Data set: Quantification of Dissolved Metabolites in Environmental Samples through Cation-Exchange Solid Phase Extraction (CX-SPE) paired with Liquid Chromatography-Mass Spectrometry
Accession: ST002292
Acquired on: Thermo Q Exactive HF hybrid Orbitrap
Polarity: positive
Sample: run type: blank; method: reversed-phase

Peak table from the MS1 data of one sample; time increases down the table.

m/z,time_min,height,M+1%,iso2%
125.096,3.90,1.0e5,-,-
188.128,3.90,4.1e5,10,-
142.123,3.90,2.7e5,-,-
109.102,3.90,1.7e5,-,-
210.110,3.90,1.2e5,-,-
153.091,3.90,9.6e4,-,-
212.165,3.91,4.5e5,-,-
167.107,3.91,1.6e5,-,-
316.191,3.93,1.9e5,21,-
228.102,3.93,1.1e5,-,-
290.085,3.93,8.7e4,-,-
222.149,3.93,1.5e5,-,-
206.118,3.93,1.1e5,-,-
323.077,3.94,1.9e5,17,-
423.021,3.94,8.1e4,-,-
158.064,3.95,9.2e4,-,-
99.014,3.95,8.7e4,-,-
232.133,3.96,1.1e5,-,-
237.149,3.97,1.2e5,-,-
292.100,3.98,3.5e5,18,-
185.063,3.98,1.1e5,-,-
314.085,3.99,4.1e5,20,-
260.165,3.99,1.6e5,19,-
248.165,3.99,1.1e5,-,-
224.186,4.00,1.5e5,-,-
234.149,4.00,1.5e5,-,-
229.141,4.00,1.5e5,-,-
147.044,4.00,1.0e5,-,-
207.159,4.00,4.1e5,10,-
252.217,4.00,2.4e5,-,-
102.533,4.01,1.2e5,-,-
138.039,4.01,1.1e5,-,-
250.180,4.01,9.1e4,-,-
149.547,4.01,3.5e5,-,-
236.165,4.03,1.7e5,-,-
169.032,4.03,1.5e5,-,-
304.191,4.04,2.0e5,20,-
139.112,4.04,1.3e5,-,-
163.075,4.05,2.8e5,-,-
188.564,4.05,2.8e5,-,-
188.165,4.05,9.5e4,-,-
230.118,4.06,4.0e5,12,-
320.186,4.06,1.9e5,15,-
174.055,4.06,9.5e4,-,-
133.065,4.07,1.2e5,-,-
161.060,4.08,2.4e5,-,-
548.015,4.08,2.1e5,23,-
349.038,4.08,9.5e4,-,-
195.102,4.08,9.8e4,-,-
188.564,4.09,2.7e5,-,-
102.533,4.09,1.4e5,-,-
141.037,4.10,5.2e5,7,-
148.076,4.12,9.0e4,-,-
217.126,4.12,1.0e5,-,-
323.077,4.13,8.8e4,-,-
314.085,4.13,8.8e4,-,-
235.154,4.13,8.4e4,-,-
242.085,4.14,1.9e5,-,-
278.139,4.14,1.3e5,-,-
257.136,4.14,9.5e4,-,-
316.064,4.14,8.8e4,-,-
266.175,4.14,1.8e5,-,-
313.141,4.14,1.7e5,-,-
194.118,4.15,2.7e5,-,-
261.058,4.16,1.3e5,-,-
504.339,4.16,1.2e5,27,-
481.263,4.16,2.7e5,26,-
459.280,4.16,1.5e5,-,-
300.160,4.16,1.4e5,-,-
207.102,4.17,1.5e5,-,-
220.133,4.17,1.1e5,-,-
249.160,4.17,9.4e4,-,-
178.050,4.18,1.2e5,-,-
156.138,4.18,9.7e4,-,-
204.102,4.18,4.5e5,12,-
238.144,4.18,1.0e5,-,-
316.191,4.19,3.4e5,-,-
288.160,4.19,1.0e5,-,-
196.133,4.19,2.6e5,17,-
433.049,4.19,2.0e5,22,-
264.196,4.20,1.8e5,23,-
225.094,4.20,1.0e5,-,-
231.141,4.21,2.1e5,-,-
233.157,4.21,1.4e5,-,-
184.043,4.21,1.3e5,-,-
490.286,4.22,1.9e5,-,-
250.144,4.22,8.5e4,-,-
210.149,4.22,3.7e5,14,-
130.123,4.23,4.1e5,-,-
150.055,4.23,1.7e5,-,-
306.116,4.23,9.9e4,-,-
197.063,4.24,1.0e5,-,-
231.567,4.24,2.9e5,-,-
382.150,4.24,2.3e5,-,-
177.055,4.24,1.9e5,-,-
252.080,4.25,4.9e5,-,-
153.055,4.25,2.5e5,-,-
405.135,4.25,1.2e5,-,-
467.106,4.25,1.1e5,-,-
314.085,4.25,8.5e4,-,-
248.128,4.26,8.7e4,-,-
171.047,4.27,9.0e4,-,-
193.050,4.28,8.7e4,-,-
266.175,4.29,2.6e5,16,-
280.191,4.29,2.4e5,16,-
155.547,4.29,1.7e5,-,-
232.133,4.29,9.1e4,-,-
314.175,4.30,3.4e5,21,-
316.064,4.31,1.8e5,-,-
183.102,4.31,1.2e5,-,-
200.071,4.31,1.6e5,-,-
107.086,4.31,9.0e4,-,-
204.136,4.33,1.2e5,-,-
151.075,4.33,8.2e4,-,-
151.039,4.33,8.3e4,-,-
130.065,4.35,1.0e5,-,-
193.134,4.35,8.4e4,-,-
188.563,4.36,3.3e5,-,-
155.055,4.36,1.5e5,-,-
155.107,4.36,1.2e5,-,-
121.966,4.36,1.0e5,-,-
170.154,4.37,4.3e5,-,-
285.519,4.37,9.4e4,-,-
150.091,4.37,1.0e5,-,-
205.097,4.38,3.8e5,-,-
207.088,4.38,2.0e5,-,-
206.082,4.39,1.5e5,-,-
167.070,4.40,2.1e5,-,-
570.032,4.40,1.7e5,-,-
238.180,4.40,9.6e4,-,-
300.160,4.40,9.3e4,-,-
260.165,4.41,1.4e5,-,-
111.985,4.43,9.2e4,-,-
192.102,4.44,2.9e5,12,-
288.069,4.46,2.2e5,-,-
225.149,4.46,8.9e4,-,-
159.117,4.47,1.2e5,-,-
163.039,4.47,1.0e5,-,-
188.563,4.49,3.2e5,-,-
193.086,4.49,1.0e5,-,-
165.091,4.49,1.8e5,-,-
110.060,4.50,2.1e5,-,-
179.107,4.50,2.5e5,-,-
314.175,4.50,1.1e5,-,-
232.133,4.50,1.0e5,-,-
242.139,4.51,1.2e5,-,-
250.144,4.51,1.1e5,-,-
525.289,4.52,9.6e4,-,-
520.334,4.52,4.2e5,24,-
195.102,4.53,4.2e5,-,-
280.191,4.53,1.9e5,18,-
144.138,4.53,3.6e5,10,-
177.055,4.53,3.3e5,13,10
177.091,4.54,1.5e5,-,-
302.175,4.54,1.1e5,-,-
266.054,4.54,1.0e5,-,-
195.102,4.55,4.9e5,12,-
154.123,4.55,2.5e5,11,-
231.142,4.55,2.5e5,-,-
155.107,4.55,1.7e5,-,-
146.060,4.56,2.9e5,-,-
109.102,4.56,2.5e5,-,-
188.564,4.58,3.4e5,-,-
236.222,4.58,1.4e5,-,-
174.089,4.58,9.0e4,-,-
313.141,4.58,1.9e5,-,-
314.085,4.58,1.5e5,28,-
534.313,4.58,1.4e5,-,-
135.104,4.58,1.3e5,-,-
208.133,4.61,1.9e5,-,-
169.977,4.61,1.9e5,-,-
230.085,4.61,1.7e5,-,-
182.118,4.61,1.2e5,-,-
275.143,4.61,1.2e5,-,-
223.060,4.62,9.4e4,-,-
216.102,4.62,3.4e5,15,-
340.260,4.63,1.7e5,22,-
262.144,4.63,8.9e4,-,-
197.063,4.63,5.0e5,12,-
328.100,4.63,2.2e5,19,-
188.563,4.64,3.3e5,-,-
147.044,4.64,1.4e5,-,-
165.055,4.65,2.1e5,-,-
139.112,4.65,1.4e5,-,-
157.122,4.65,1.1e5,-,-
150.091,4.67,1.3e5,-,-
182.129,4.67,1.2e5,-,-
306.116,4.68,1.5e5,-,-
246.149,4.68,1.4e5,-,-
161.060,4.69,3.5e5,12,-
171.047,4.69,1.0e5,-,-
298.144,4.69,2.5e5,17,-
180.138,4.69,1.7e5,-,-
147.081,4.70,1.0e5,-,-
188.564,4.70,3.3e5,-,-
205.086,4.70,9.7e4,-,-
370.075,4.71,9.1e4,-,-
197.117,4.71,2.7e5,13,-
134.071,4.72,5.1e5,7,-
195.102,4.72,4.6e5,12,-
423.021,4.72,1.5e5,23,-
149.060,4.74,1.5e5,-,-
350.082,4.74,1.1e5,-,-
152.036,4.74,8.8e4,-,-
121.029,4.74,8.6e4,-,-
191.070,4.75,1.8e5,-,-
173.117,4.75,8.3e4,-,-
109.102,4.75,2.3e5,-,-
155.107,4.76,1.3e5,-,-
176.107,4.76,8.8e4,-,-
148.076,4.77,3.9e5,9,-
294.207,4.77,1.3e5,-,-
138.995,4.77,1.2e5,-,-
165.055,4.78,1.9e5,-,-
166.080,4.78,1.8e5,-,-
207.065,4.78,8.4e4,-,-
162.091,4.80,2.3e5,-,-
564.360,4.80,1.2e5,35,-
167.070,4.80,9.1e4,-,-
143.073,4.81,2.9e5,-,-
139.112,4.81,1.1e5,-,-
216.160,4.81,3.8e5,12,-
188.563,4.81,3.7e5,-,-
157.122,4.81,9.2e4,-,-
199.988,4.82,5.0e5,-,-
264.196,4.82,9.6e4,-,-
134.071,4.82,4.0e5,8,-
161.060,4.82,2.6e5,15,-
141.051,4.82,1.6e5,-,-
342.080,4.83,2.9e5,22,-
350.082,4.83,1.6e5,-,-
215.184,4.84,1.1e5,-,-
344.095,4.84,1.1e5,-,-
245.067,4.84,9.3e4,-,-
163.075,4.84,2.7e5,-,-
206.081,4.84,1.8e5,-,-
266.175,4.84,1.7e5,-,-
188.563,4.85,3.8e5,-,-
155.994,4.86,1.7e5,-,-
147.044,4.86,1.5e5,-,-
107.086,4.86,1.1e5,-,-
197.117,4.86,1.7e5,-,-
134.090,4.87,5.4e5,-,-
227.983,4.88,9.9e4,-,-
342.116,4.88,8.9e4,-,-
222.502,4.89,1.1e5,-,-
314.175,4.89,1.4e5,-,-
183.112,4.90,3.0e5,-,-
266.061,4.90,1.1e5,-,-
151.556,4.90,4.7e5,15,-
163.579,4.90,1.5e5,-,-
148.552,4.90,1.4e5,-,-
292.092,4.90,1.3e5,-,-
137.112,4.90,1.2e5,-,-
390.034,4.90,9.7e4,-,-
204.136,4.91,2.0e5,-,-
183.151,4.91,1.9e5,-,-
200.076,4.91,1.6e5,35,-
138.995,4.91,1.0e5,-,-
124.076,4.91,9.6e4,-,-
483.096,4.91,9.5e4,-,-
333.119,4.91,8.7e4,-,-
160.060,4.91,4.7e5,20,-
122.089,4.91,3.9e5,-,-
172.070,4.91,3.1e5,22,-
122.097,4.91,2.2e5,-,-
296.052,4.91,1.8e5,-,-
220.589,4.91,1.8e5,38,-
399.144,4.91,1.7e5,-,-
130.541,4.91,1.3e5,-,-
342.129,4.91,1.1e5,-,-
222.503,4.91,1.1e5,-,-
159.041,4.91,8.4e4,-,-
160.562,4.91,8.2e4,-,-
301.102,4.92,3.2e5,-,-
237.083,4.92,2.6e5,27,-
154.123,4.92,2.5e5,-,-
440.171,4.92,2.0e5,40,-
317.075,4.92,1.8e5,-,-
143.066,4.92,1.1e5,-,-
153.051,4.92,8.9e4,-,-
151.092,4.92,5.4e5,14,-
139.547,4.92,3.1e5,-,-
186.149,4.92,1.2e5,-,-
132.078,4.92,1.1e5,-,-
152.071,4.92,8.1e4,-,-
193.131,4.93,3.6e5,-,-
150.552,4.93,2.2e5,-,-
172.146,4.93,2.1e5,-,-
108.081,4.93,1.5e5,-,-
178.550,4.94,1.2e5,-,-
123.117,4.94,1.0e5,-,-
264.048,4.94,8.2e4,-,-
288.196,4.94,3.6e5,20,-
326.085,4.94,2.3e5,22,-
273.127,4.94,2.0e5,-,-
173.156,4.94,1.3e5,-,-
137.988,4.94,8.5e4,-,-
334.201,4.95,2.5e5,20,-
250.144,4.95,1.2e5,-,-
250.051,4.95,8.8e4,-,-
313.141,4.96,1.8e5,-,-
218.081,4.96,1.6e5,-,-
274.201,4.96,1.6e5,-,-
211.079,4.96,9.5e4,-,-
181.086,4.96,9.5e4,-,-
156.138,4.97,1.3e5,-,-
232.133,4.98,9.8e4,-,-
178.086,4.99,1.3e5,-,-
149.060,5.00,4.8e5,12,-
298.144,5.00,4.4e5,15,-
330.207,5.00,1.0e5,-,-
131.049,5.00,9.9e4,-,-
195.065,5.00,2.0e5,-,-
137.060,5.00,1.9e5,-,-
169.544,5.00,1.3e5,-,-
248.128,5.00,8.8e4,-,-
194.118,5.01,2.9e5,-,-
207.102,5.02,1.2e5,-,-
181.068,5.02,3.4e5,12,-
224.128,5.04,1.3e5,-,-
174.091,5.04,8.6e4,-,-
342.170,5.04,8.3e4,-,-
354.285,5.05,4.2e5,18,-
220.097,5.05,9.0e4,-,-
324.238,5.06,3.1e5,17,-
143.073,5.06,2.0e5,-,-
211.079,5.06,1.1e5,-,-
221.117,5.07,1.4e5,-,-
393.180,5.07,1.3e5,-,-
225.196,5.07,1.1e5,-,-
225.112,5.07,9.3e4,-,-
329.194,5.07,3.0e5,16,-
165.055,5.07,9.0e4,-,-
157.043,5.08,1.0e5,-,-
437.036,5.09,1.4e5,-,-
229.126,5.09,1.0e5,-,-
278.212,5.10,1.3e5,-,-
179.107,5.10,1.3e5,-,-
164.067,5.11,3.4e5,-,-
233.117,5.11,1.3e5,-,-
184.161,5.12,1.8e5,-,-
165.091,5.12,1.6e5,-,-
342.080,5.12,1.3e5,-,-
195.065,5.12,1.5e5,-,-
268.086,5.13,5.0e5,11,-
221.060,5.13,4.2e5,-,-
189.112,5.13,4.1e5,10,-
175.573,5.13,3.9e5,13,-
309.112,5.13,3.1e5,14,-
125.096,5.13,1.9e5,-,-
284.058,5.13,1.7e5,-,-
241.088,5.13,9.3e4,-,-
314.091,5.13,8.7e4,-,-
211.094,5.13,8.1e4,-,-
171.102,5.14,4.3e5,12,-
152.017,5.14,3.4e5,9,-
185.173,5.14,1.4e5,-,-
202.050,5.14,1.2e5,-,-
177.091,5.14,3.0e5,12,-
360.181,5.14,1.1e5,-,-
222.504,5.15,8.1e4,-,-
144.138,5.15,5.4e5,10,-
213.160,5.16,1.9e5,-,-
236.165,5.16,1.8e5,-,-
165.151,5.16,8.9e4,-,-
210.205,5.16,1.8e5,-,-
214.144,5.16,1.2e5,-,-
191.070,5.16,1.1e5,-,-
391.285,5.17,5.5e5,28,-
447.347,5.17,2.9e5,-,-
192.066,5.17,2.7e5,-,-
363.301,5.17,1.4e5,-,-
165.110,5.17,1.1e5,-,-
150.128,5.18,1.2e5,-,-
161.060,5.21,2.6e5,-,-
344.095,5.21,1.2e5,-,-
219.102,5.22,1.0e5,-,-
274.144,5.23,1.2e5,-,-
231.048,5.23,4.6e5,13,-
324.123,5.23,2.4e5,24,-
229.086,5.23,1.8e5,-,-
161.565,5.24,1.4e5,-,-
207.102,5.24,1.2e5,-,-
189.091,5.24,1.1e5,-,-
247.133,5.26,1.5e5,-,-
222.076,5.26,1.0e5,-,-
191.107,5.26,3.7e5,16,-
181.068,5.26,2.4e5,-,-
198.058,5.26,1.2e5,-,-
151.075,5.27,3.7e5,-,-
179.107,5.28,5.7e5,11,-
350.082,5.28,3.8e5,21,-
192.066,5.28,2.4e5,-,-
233.061,5.28,1.1e5,-,-
221.081,5.28,9.5e4,-,-
260.165,5.28,8.9e4,-,-
224.554,5.28,8.5e4,-,-
192.102,5.28,8.3e4,-,-
175.075,5.28,1.3e5,-,-
